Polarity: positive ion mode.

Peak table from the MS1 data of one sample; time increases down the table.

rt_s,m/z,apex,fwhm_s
43,116.991,3.6e1,3
43,840.857,3.4e1,3
43,984.813,3.1e1,3
43,725.882,3.1e1,3
43,867.850,3.1e1,4
43,263.941,3.0e1,4
43,898.802,3.0e1,3
43,724.872,3.0e1,4
43,983.822,2.5e1,4
43,1098.793,2.4e1,3
43,927.835,2.3e1,3
43,356.941,2.3e1,3
43,812.859,2.1e1,3
43,469.924,2.0e1,3
43,986.786,2.0e1,4
43,839.843,2.0e1,3
43,884.322,1.7e1,3
43,854.840,1.5e1,3
43,556.865,6.7e1,4
43,754.873,6.4e1,4
43,110.266,6.2e1,3
43,674.833,5.7e1,3
43,496.912,5.6e1,4
43,443.881,5.3e1,3
43,451.906,4.7e1,4
43,481.860,4.6e1,4
43,133.004,4.0e1,4
43,558.861,3.4e1,3
43,244.877,2.9e1,3
43,616.865,2.8e1,3
43,110.312,2.7e1,3
43,272.951,2.6e1,3
43,813.845,2.0e1,4
43,676.830,1.8e1,3
43,870.341,1.6e1,3
43,422.892,1.6e1,4
43,1003.789,1.5e1,2
43,755.359,1.5e1,3
44,300.905,5.3e1,4
44,497.922,4.8e1,2
44,453.905,4.5e1,3
44,327.903,4.2e1,4
44,115.995,3.8e1,2
44,683.831,3.3e1,4
44,872.816,3.1e1,4
44,265.939,2.9e1,4
44,227.990,2.6e1,3
44,336.927,2.4e1,4
44,942.812,2.3e1,3
44,982.824,1.8e1,2
44,152.042,3.6e1,4
44,123.043,3.5e1,4
44,567.855,2.6e1,4
44,204.972,1.6e1,3
48,974.488,6.4e1,2
48,376.813,5.6e1,2
50,348.782,5.4e1,3
50,187.034,3.5e1,3
51,310.833,6.7e1,3
51,120.069,4.8e1,3
51,131.057,5.0e1,3
51,404.888,2.1e1,4
52,177.068,4.8e1,6
52,285.021,3.4e1,3
52,298.999,2.9e1,4
52,388.912,2.8e1,3
52,203.057,4.3e1,4
52,118.089,3.9e1,3
52,300.064,1.5e1,2
53,249.044,6.0e1,3
53,221.034,1.7e1,4
55,117.077,5.2e1,2
55,109.031,3.8e1,2
55,204.096,3.5e1,4
55,255.112,2.9e1,3
56,677.193,6.0e1,2
56,364.075,5.4e1,2
56,152.061,4.8e1,2
56,991.321,4.5e1,2
56,652.237,4.4e1,4
56,264.025,4.1e1,5
56,448.177,4.1e1,2
56,305.145,3.1e1,6
56,115.044,2.8e1,5
56,322.088,5.5e1,2
56,696.232,5.2e1,2
56,576.108,4.6e1,4
56,708.220,4.2e1,3
56,558.088,3.9e1,4
56,174.081,3.7e1,3
56,713.200,3.1e1,2
56,367.111,2.5e1,5
57,381.555,5.6e1,3
57,614.165,3.6e1,2
57,777.133,3.3e1,4
57,1139.259,5.6e1,4
57,553.070,2.8e1,4
57,157.020,2.3e1,5
57,397.041,1.7e1,5
57,314.979,1.7e1,3
